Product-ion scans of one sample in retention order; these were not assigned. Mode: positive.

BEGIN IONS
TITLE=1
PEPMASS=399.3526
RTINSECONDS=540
296.295 100
184.074 34
397.287 24
203.070 18
347.807 17
397.324 15
219.216 15
199.825 14
185.072 14
310.314 13
END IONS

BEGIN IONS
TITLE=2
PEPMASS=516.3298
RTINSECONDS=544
516.329 100
264.271 49
248.127 39
266.134 33
252.272 22
404.209 17
175.110 16
202.122 14
220.137 13
344.186 12
END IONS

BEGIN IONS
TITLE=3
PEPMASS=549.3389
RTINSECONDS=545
549.339 100
377.194 22
490.318 20
437.214 17
489.319 16
207.061 13
259.153 12
233.156 12
298.304 12
184.073 11
END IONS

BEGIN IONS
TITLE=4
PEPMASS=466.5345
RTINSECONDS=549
466.535 100
199.062 9
184.076 6
133.086 6
178.121 6
163.109 6
83.090 6
240.096 6
124.089 6
125.069 6
END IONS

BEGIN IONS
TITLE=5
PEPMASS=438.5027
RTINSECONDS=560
438.503 100
105.070 22
341.334 12
91.052 12
138.139 12
217.140 12
308.271 12
352.340 11
235.061 11
187.228 11
END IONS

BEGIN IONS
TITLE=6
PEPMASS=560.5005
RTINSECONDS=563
560.503 100
165.108 6
176.084 6
119.085 6
124.086 6
124.124 6
143.112 6
173.129 6
262.227 6
104.049 6
END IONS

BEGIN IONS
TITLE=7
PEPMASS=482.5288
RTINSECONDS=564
482.529 100
480.547 31
254.286 23
464.520 23
226.254 16
465.526 14
258.277 13
184.072 13
310.320 12
421.388 10
END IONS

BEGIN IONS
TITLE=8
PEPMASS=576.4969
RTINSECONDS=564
298.310 100
576.497 53
219.176 39
316.317 22
574.464 20
205.091 18
220.177 18
264.265 17
299.312 17
573.429 16
END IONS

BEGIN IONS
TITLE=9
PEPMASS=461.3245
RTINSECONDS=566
461.322 100
249.149 14
114.042 14
363.255 13
213.169 12
336.318 12
91.953 12
103.042 12
147.121 12
413.307 12
END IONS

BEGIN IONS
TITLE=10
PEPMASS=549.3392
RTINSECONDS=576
549.340 100
225.075 68
185.079 44
207.064 36
490.313 31
433.254 31
489.323 28
161.059 26
376.187 25
437.216 25
END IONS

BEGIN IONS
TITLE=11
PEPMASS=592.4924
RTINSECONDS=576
298.310 100
592.496 75
184.074 59
411.381 53
299.312 32
264.268 21
209.096 18
404.233 18
164.149 17
223.154 17
END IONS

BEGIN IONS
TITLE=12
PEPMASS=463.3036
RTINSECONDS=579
463.307 100
242.281 46
351.178 31
129.096 21
415.304 20
170.149 19
444.440 19
112.084 19
214.247 18
252.135 18
END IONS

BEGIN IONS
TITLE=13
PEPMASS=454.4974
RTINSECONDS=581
454.496 100
226.252 37
254.286 34
181.050 30
298.274 26
252.264 20
452.520 20
153.056 18
286.315 18
198.218 16
END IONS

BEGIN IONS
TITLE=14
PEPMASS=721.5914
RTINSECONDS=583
184.073 100
577.515 65
578.519 31
576.507 27
185.077 14
579.530 11
239.238 11
339.285 7
581.538 7
336.173 7
END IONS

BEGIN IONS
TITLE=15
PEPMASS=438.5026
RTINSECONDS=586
438.503 100
395.330 13
86.109 12
86.095 11
396.325 7
198.134 7
255.130 7
131.951 6
241.224 6
137.131 6
END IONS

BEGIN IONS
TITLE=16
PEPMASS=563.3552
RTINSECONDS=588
563.356 100
197.080 65
179.070 43
451.230 39
560.392 37
561.399 27
503.331 22
153.087 20
561.497 19
425.404 19
END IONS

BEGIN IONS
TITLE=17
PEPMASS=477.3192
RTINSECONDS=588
477.317 100
365.193 38
153.054 23
366.193 19
233.151 13
163.147 10
178.118 10
184.086 10
135.116 9
311.295 9
END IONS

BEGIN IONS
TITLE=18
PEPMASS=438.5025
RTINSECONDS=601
438.503 100
149.024 17
218.154 4
85.103 4
121.067 4
201.164 4
317.316 4
294.196 4
153.087 4
137.033 4
END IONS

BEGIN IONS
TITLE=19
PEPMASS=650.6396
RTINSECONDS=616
264.266 100
282.279 33
252.264 13
266.272 11
614.614 11
93.069 10
300.292 10
211.139 9
648.440 9
189.101 9
END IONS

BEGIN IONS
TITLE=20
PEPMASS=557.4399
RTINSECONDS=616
557.438 100
555.557 31
270.275 28
554.551 22
311.297 13
349.152 11
189.172 10
225.189 10
298.306 9
511.407 9
END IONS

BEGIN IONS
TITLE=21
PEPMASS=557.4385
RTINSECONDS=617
557.438 100
311.297 39
554.559 34
298.310 22
270.281 18
555.558 16
133.079 15
299.226 14
109.098 12
171.006 12
END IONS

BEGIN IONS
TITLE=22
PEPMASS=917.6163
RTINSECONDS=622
527.299 100
415.179 99
471.239 80
637.303 47
581.238 46
528.306 35
693.364 33
582.246 31
731.416 29
638.305 28
END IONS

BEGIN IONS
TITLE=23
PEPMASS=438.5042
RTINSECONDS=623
438.505 100
125.000 5
319.186 5
113.122 5
137.127 4
405.369 4
133.102 4
167.994 4
215.258 4
197.025 4
END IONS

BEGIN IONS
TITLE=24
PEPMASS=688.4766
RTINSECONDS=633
269.103 100
688.475 82
251.091 72
205.088 31
631.422 15
325.164 14
516.328 12
308.149 11
686.456 11
685.449 11
END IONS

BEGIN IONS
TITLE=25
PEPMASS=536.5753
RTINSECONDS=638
536.574 100
264.266 26
284.293 20
282.277 11
522.525 9
520.583 9
265.270 6
256.262 5
132.101 5
266.283 3
END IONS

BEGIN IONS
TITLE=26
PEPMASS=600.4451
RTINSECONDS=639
225.076 100
207.064 36
264.120 15
490.312 15
281.137 13
299.148 13
226.080 11
161.060 10
179.072 9
189.051 8
END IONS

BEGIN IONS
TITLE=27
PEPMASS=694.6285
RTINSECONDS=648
320.149 100
694.631 47
321.150 44
256.133 36
246.160 20
274.141 20
257.134 17
303.145 16
216.110 15
331.842 15
END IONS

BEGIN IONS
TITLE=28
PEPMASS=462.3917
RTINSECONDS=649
462.397 100
405.332 41
253.124 40
419.354 38
205.111 38
108.080 37
124.085 37
247.238 37
420.173 37
460.388 35
END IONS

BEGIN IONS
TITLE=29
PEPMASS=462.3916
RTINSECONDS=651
462.389 100
420.345 45
124.086 28
443.367 21
95.084 18
265.268 18
311.294 18
119.097 16
117.108 16
179.106 15
END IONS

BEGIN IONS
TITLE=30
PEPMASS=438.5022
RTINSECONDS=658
438.500 100
242.251 12
214.255 10
228.236 9
132.117 9
214.214 9
109.103 7
388.867 7
86.096 7
419.379 7
END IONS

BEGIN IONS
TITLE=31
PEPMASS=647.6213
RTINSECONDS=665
264.269 100
282.280 29
265.275 27
632.635 14
283.277 13
252.273 12
645.471 12
114.092 10
173.145 10
628.647 10
END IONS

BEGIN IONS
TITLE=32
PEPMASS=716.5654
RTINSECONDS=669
184.074 100
264.269 38
577.513 21
518.497 19
575.507 15
519.502 15
713.522 9
265.273 9
536.501 8
669.542 7
END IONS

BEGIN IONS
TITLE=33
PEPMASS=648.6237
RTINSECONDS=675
264.269 100
282.280 21
646.626 12
648.619 9
265.273 8
252.271 8
628.595 5
262.253 5
280.260 4
282.327 4
END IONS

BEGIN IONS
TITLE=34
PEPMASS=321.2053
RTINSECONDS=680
237.112 100
319.167 100
98.057 88
107.087 67
212.128 63
135.100 59
307.121 59
264.233 53
134.108 51
221.110 51
END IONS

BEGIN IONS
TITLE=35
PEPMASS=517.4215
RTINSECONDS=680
514.434 100
430.407 96
517.429 96
515.481 95
94.067 80
109.066 79
174.135 79
168.097 78
270.275 77
177.106 74
END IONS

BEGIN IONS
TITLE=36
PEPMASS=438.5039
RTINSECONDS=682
438.505 100
111.123 13
178.163 13
436.361 12
214.224 12
159.115 12
421.316 12
203.144 11
334.229 11
177.130 11
END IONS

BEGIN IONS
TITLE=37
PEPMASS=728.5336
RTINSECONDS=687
279.087 100
353.162 86
297.098 64
589.515 59
184.074 58
589.549 39
261.074 32
337.234 27
685.439 27
337.274 26
END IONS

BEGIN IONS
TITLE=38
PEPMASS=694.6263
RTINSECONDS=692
694.625 100
264.268 30
197.086 23
654.621 22
97.102 20
163.035 19
691.506 19
150.057 19
630.591 18
172.123 17
END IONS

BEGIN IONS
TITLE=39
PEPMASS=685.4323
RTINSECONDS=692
685.429 100
683.560 15
429.089 13
121.101 11
223.068 10
285.006 8
342.009 8
184.085 8
561.428 7
619.519 7
END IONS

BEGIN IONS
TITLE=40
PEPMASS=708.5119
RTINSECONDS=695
607.390 100
663.453 91
551.328 67
495.268 56
608.393 40
664.456 30
552.330 20
609.404 18
184.075 17
553.333 16
END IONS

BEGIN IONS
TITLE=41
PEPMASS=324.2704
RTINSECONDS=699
324.272 100
187.081 21
183.073 19
96.046 16
191.134 16
235.174 16
281.152 16
216.101 15
217.219 15
112.018 14
END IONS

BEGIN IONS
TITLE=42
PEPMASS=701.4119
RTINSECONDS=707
701.410 100
184.077 34
551.324 18
699.587 17
605.550 15
185.084 11
205.112 11
608.386 11
113.131 10
339.296 10
END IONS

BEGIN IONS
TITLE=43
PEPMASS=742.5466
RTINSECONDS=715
605.552 100
269.103 81
184.074 41
251.093 24
252.099 24
599.505 22
663.453 21
83.056 18
96.056 18
685.434 17
END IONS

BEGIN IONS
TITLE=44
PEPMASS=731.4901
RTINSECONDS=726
184.073 100
687.438 58
686.440 50
591.538 18
688.443 11
225.075 11
607.371 11
185.074 9
523.471 9
209.127 9
END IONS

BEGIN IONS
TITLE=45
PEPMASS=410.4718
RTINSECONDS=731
410.473 100
184.071 11
359.329 10
101.072 9
408.416 9
180.097 8
163.094 8
345.272 8
95.084 8
283.153 8
END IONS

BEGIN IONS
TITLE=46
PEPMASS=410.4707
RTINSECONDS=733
410.470 100
228.235 15
85.029 15
101.076 14
368.393 13
253.276 12
81.066 11
152.103 11
189.120 11
295.702 11
END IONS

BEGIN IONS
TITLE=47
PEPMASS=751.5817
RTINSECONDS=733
320.149 100
184.073 65
748.535 28
321.152 20
607.554 15
611.528 15
606.552 14
338.160 14
302.141 14
185.072 12
END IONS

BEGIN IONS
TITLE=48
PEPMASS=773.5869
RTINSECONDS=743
184.074 100
628.534 21
629.544 14
341.311 14
771.609 10
773.588 8
203.184 7
631.561 7
342.308 6
120.966 6
END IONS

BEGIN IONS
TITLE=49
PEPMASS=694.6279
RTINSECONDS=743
184.072 100
694.631 88
551.492 23
292.300 21
692.413 19
285.220 17
370.366 17
491.344 17
117.097 16
167.014 16
END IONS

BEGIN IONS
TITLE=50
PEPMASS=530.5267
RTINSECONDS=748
530.526 100
132.117 21
528.546 20
527.448 20
141.075 19
228.173 19
83.090 19
109.101 18
244.194 17
486.321 17
END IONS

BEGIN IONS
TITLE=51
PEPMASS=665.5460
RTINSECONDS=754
276.121 100
204.138 68
264.271 24
294.134 19
137.134 17
663.472 17
282.286 15
205.141 15
536.568 15
265.271 14
END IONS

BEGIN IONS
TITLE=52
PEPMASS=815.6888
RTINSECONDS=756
184.073 100
185.076 13
264.267 13
616.597 12
634.612 11
638.605 6
252.266 5
146.981 4
617.602 4
618.608 4
END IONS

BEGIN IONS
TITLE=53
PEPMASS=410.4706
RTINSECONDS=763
410.470 100
106.066 12
214.267 11
395.384 10
323.161 10
158.096 10
286.938 9
149.134 9
279.159 9
264.265 9
END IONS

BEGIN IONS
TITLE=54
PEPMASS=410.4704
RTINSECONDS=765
410.470 100
184.077 31
264.271 22
408.177 15
172.172 15
101.074 14
86.098 14
93.069 14
109.097 13
247.250 12
END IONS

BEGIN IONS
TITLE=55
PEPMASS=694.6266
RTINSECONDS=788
184.072 100
694.628 64
292.304 17
125.003 15
185.078 14
552.506 13
133.086 12
258.280 12
551.511 12
130.051 12
END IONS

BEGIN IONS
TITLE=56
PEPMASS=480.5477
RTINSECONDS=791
480.549 100
254.282 20
258.278 20
282.329 16
464.514 12
123.118 11
465.463 11
133.097 10
412.675 10
314.215 10
END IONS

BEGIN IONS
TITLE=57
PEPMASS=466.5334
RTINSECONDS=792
466.535 100
243.290 8
254.295 6
101.070 6
418.028 5
294.250 5
261.227 5
240.172 5
270.323 5
80.058 5
END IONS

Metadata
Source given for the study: Homo sapiens
MS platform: maXis
Food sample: FF5
Material: fermented food
Study: CF Sputum vs. Food
Tags: sputum
